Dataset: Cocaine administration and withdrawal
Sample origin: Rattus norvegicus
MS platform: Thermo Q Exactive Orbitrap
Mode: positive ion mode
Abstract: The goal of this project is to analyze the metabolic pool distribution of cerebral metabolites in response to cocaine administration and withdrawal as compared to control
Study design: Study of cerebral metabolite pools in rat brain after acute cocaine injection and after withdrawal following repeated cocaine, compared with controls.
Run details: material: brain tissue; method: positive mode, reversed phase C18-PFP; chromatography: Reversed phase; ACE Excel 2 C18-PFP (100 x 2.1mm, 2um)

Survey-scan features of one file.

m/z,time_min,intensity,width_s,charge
300.2,5.35,3.9e4,13,-
359.3,5.35,3.2e4,3,-
663.4,5.35,3.2e4,8,-
396.2,5.35,2.9e4,5,-
484.4,5.35,2.6e4,3,-
653.1,5.35,2.5e4,3,-
295.2,5.36,7.5e4,3,1
167.1,5.36,6.8e4,7,-
104.3,5.36,5.7e4,3,-
282.4,5.36,3.7e4,7,-
293.2,5.36,3.5e4,7,-
357.2,5.36,3.4e4,5,-
308.2,5.36,3.4e4,6,-
479.7,5.36,3.2e4,4,-
690.0,5.36,3.1e4,3,-
904.1,5.36,3.0e4,11,-
193.1,5.36,3.0e4,6,-
312.3,5.36,5.6e4,2,-
309.2,5.36,4.8e4,2,-
317.3,5.36,4.4e4,2,-
610.3,5.36,4.3e4,3,-
287.1,5.36,3.2e4,3,-
576.4,5.36,3.1e4,3,-
577.4,5.36,3.0e4,3,-
606.4,5.36,2.6e4,4,-
444.2,5.37,6.4e4,2,-
405.3,5.37,6.3e4,2,-
488.3,5.37,5.1e4,2,-
400.3,5.37,4.1e4,3,-
532.2,5.37,3.4e4,4,-
626.3,5.37,3.2e4,4,-
611.3,5.37,3.1e4,6,-
542.4,5.38,9.1e4,2,1
533.4,5.38,1.2e5,2,1
96.1,5.38,9.0e4,3,-
501.3,5.38,8.1e4,2,-
460.3,5.38,7.0e4,2,-
464.3,5.38,6.3e4,2,-
564.2,5.38,6.2e4,2,-
471.3,5.38,6.0e4,3,1
